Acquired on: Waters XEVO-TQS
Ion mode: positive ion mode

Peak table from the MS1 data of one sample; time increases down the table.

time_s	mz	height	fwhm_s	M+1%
149	128.150	3.5e6	13	-
150	198.812	3.8e6	8	-
150	100.820	3.6e6	11	-
150	134.103	3.1e6	13	-
150	194.076	2.8e6	10	-
151	282.851	3.8e6	27	-
151	115.669	3.8e6	12	-
151	100.884	3.8e6	9	-
151	101.908	3.7e6	10	-
152	96.404	3.6e6	23	-
152	123.542	3.5e6	11	-
152	55.952	3.0e6	12	-
153	199.132	3.7e6	16	-
153	201.564	3.7e6	5	-
153	162.265	3.7e6	18	-
154	202.332	3.7e6	6	-
154	128.278	3.3e6	4	-
155	198.940	3.9e6	52	-
155	123.670	3.9e6	19	-
155	97.556	3.6e6	24	-
155	141.399	3.4e6	29	-
156	218.782	2.7e6	7	-
157	118.998	3.1e6	8	-
158	118.742	3.2e6	13	-
158	144.664	3.1e6	17	-
158	113.173	3.1e6	7	-
158	130.134	2.8e6	11	-
159	115.861	3.6e6	10	-
159	134.039	3.4e6	8	-
159	119.318	3.2e6	12	-
160	177.370	3.3e6	10	-
160	112.853	2.7e6	7	-
161	143.191	3.7e6	20	-
161	143.896	3.5e6	14	-
161	127.702	3.5e6	23	-
161	165.273	3.4e6	14	-
161	144.600	3.3e6	24	-
162	118.806	3.6e6	10	-
162	177.946	2.8e6	4	-
164	140.375	3.6e6	17	-
165	123.606	3.7e6	54	-
165	117.653	3.7e6	18	-
165	88.019	3.5e6	25	-
165	116.117	3.4e6	18	-
165	283.043	2.8e6	6	-
166	198.748	3.7e6	7	-
166	171.034	3.4e6	7	-
166	98.324	3.4e6	18	-
166	74.322	3.3e6	12	-
166	115.797	3.3e6	19	-
166	178.522	2.6e6	9	-
167	84.883	3.8e6	16	-
167	179.226	3.1e6	9	-
167	101.780	2.8e6	9	-
167	164.377	2.7e6	9	-
168	98.260	3.5e6	6	-
169	99.604	3.6e6	10	-
169	117.461	3.4e6	8	-
169	132.823	3.0e6	14	-
170	198.812	3.5e6	13	-
170	140.823	3.1e6	10	-
170	97.492	3.1e6	4	-
170	87.635	2.9e6	8	-
171	219.102	3.8e6	8	-
171	282.915	3.6e6	10	-
172	199.516	3.7e6	36	-
172	282.723	3.3e6	6	-
173	200.220	3.1e6	8	-
173	199.196	2.8e6	10	-
174	144.728	3.6e6	16	-
174	98.196	3.5e6	25	-
174	133.847	2.9e6	10	-
175	128.086	3.9e6	46	-
175	129.814	3.7e6	6	-
175	218.846	3.6e6	31	-
175	199.068	3.6e6	17	-
175	117.589	3.5e6	14	-
175	140.375	2.8e6	7	-
176	301.156	3.9e6	14	-
176	140.951	3.5e6	18	-
176	101.972	3.3e6	6	-
176	97.556	3.3e6	24	-
176	129.750	3.1e6	14	-
176	127.702	2.8e6	9	-
177	181.211	3.8e6	9	-
177	124.054	3.7e6	16	-
177	140.631	3.5e6	12	-
177	85.011	3.1e6	7	-
177	133.911	2.9e6	7	-
177	132.119	2.6e6	7	-
178	177.370	3.3e6	33	-
178	198.812	3.2e6	11	-
178	178.586	2.6e6	11	-
179	102.164	3.3e6	9	-
179	282.979	2.9e6	10	-
180	180.378	3.9e6	4	-
180	183.451	3.7e6	34	-
180	118.870	3.6e6	25	-
180	103.892	3.6e6	16	-
181	300.644	3.9e6	14	-
181	227.102	2.9e6	10	-
182	140.695	3.8e6	16	-
182	218.974	3.7e6	12	-
182	181.275	2.6e6	8	-
183	99.284	3.7e6	24	-
183	141.143	2.9e6	6	-
183	87.699	2.6e6	7	-
184	117.589	3.9e6	16	-
184	164.249	3.2e6	25	-
185	88.147	3.5e6	9	-
186	117.461	3.9e6	13	-
186	178.650	3.4e6	10	-
186	218.910	3.2e6	10	-
186	55.888	3.1e6	15	-
186	145.240	3.0e6	18	-
187	301.092	3.9e6	15	-
187	300.516	3.7e6	9	-
187	142.231	3.6e6	14	-
187	119.126	3.6e6	7	-
187	141.399	3.6e6	17	-
187	165.273	3.6e6	18	-
187	144.664	3.3e6	18	-
187	101.908	2.9e6	11	-
187	133.911	2.5e6	9	-
188	118.229	3.7e6	14	-
188	123.670	3.5e6	22	-
188	115.669	3.5e6	6	-
188	74.322	3.5e6	11	-
188	84.691	3.0e6	5	-
189	300.452	3.9e6	14	-
189	96.404	3.5e6	15	-
189	219.038	3.4e6	23	-
189	282.915	3.4e6	11	-
189	115.605	3.1e6	7	-
190	87.379	3.6e6	21	-
190	142.615	3.6e6	18	-
191	84.755	2.9e6	9	-
192	143.576	3.1e6	9	-
192	140.823	3.0e6	14	-
193	84.627	3.4e6	11	-
193	87.955	3.3e6	8	-
193	123.478	3.0e6	8	-
193	102.164	2.6e6	6	-
194	102.036	3.5e6	16	-
194	84.947	3.5e6	8	-
194	127.702	3.4e6	10	-
195	199.132	3.9e6	13	-
195	140.375	3.7e6	16	-
195	124.182	3.5e6	17	-
195	142.551	3.5e6	24	-
195	159.769	3.0e6	13	-
197	118.165	3.8e6	36	-
197	218.717	3.4e6	8	-
198	127.958	3.9e6	24	-
198	143.832	3.7e6	18	-
198	163.353	3.5e6	16	-
198	193.691	3.1e6	6	-
199	143.960	3.6e6	22	-
199	177.946	3.1e6	10	-
200	178.778	3.6e6	22	-
200	87.699	3.4e6	12	-
200	178.842	3.3e6	6	-
200	116.053	3.3e6	12	-
200	101.972	3.2e6	5	-
201	145.112	3.6e6	10	-
201	178.714	3.3e6	30	-
201	170.906	3.3e6	12	-
202	142.935	3.6e6	8	-
202	128.150	3.6e6	14	-
202	119.318	3.4e6	4	-
202	199.388	3.2e6	10	-
202	127.638	3.1e6	12	-
203	88.019	3.8e6	27	-
203	87.891	3.6e6	7	-
203	117.461	3.2e6	17	-
204	200.220	3.7e6	18	-
204	87.827	3.7e6	8	-
204	123.670	3.3e6	13	-
205	61.201	3.7e6	50	-
205	104.148	3.5e6	13	-
205	84.883	3.2e6	9	-
206	127.894	3.7e6	20	-
207	100.180	3.6e6	14	-
207	143.639	3.6e6	8	-
208	60.561	3.7e6	9	-
208	115.989	3.4e6	23	-
208	132.951	3.3e6	6	-
208	142.551	3.3e6	8	-
208	115.861	3.2e6	34	-
208	127.766	3.2e6	9	-
209	129.750	3.6e6	33	-
209	198.620	3.4e6	9	-
209	144.536	3.4e6	27	-
209	141.015	3.3e6	27	-
209	118.742	3.3e6	12	-
209	300.516	3.2e6	16	-
209	97.556	3.1e6	13	-
209	116.053	3.1e6	6	-
210	300.580	3.6e6	18	-
210	87.635	3.5e6	7	-
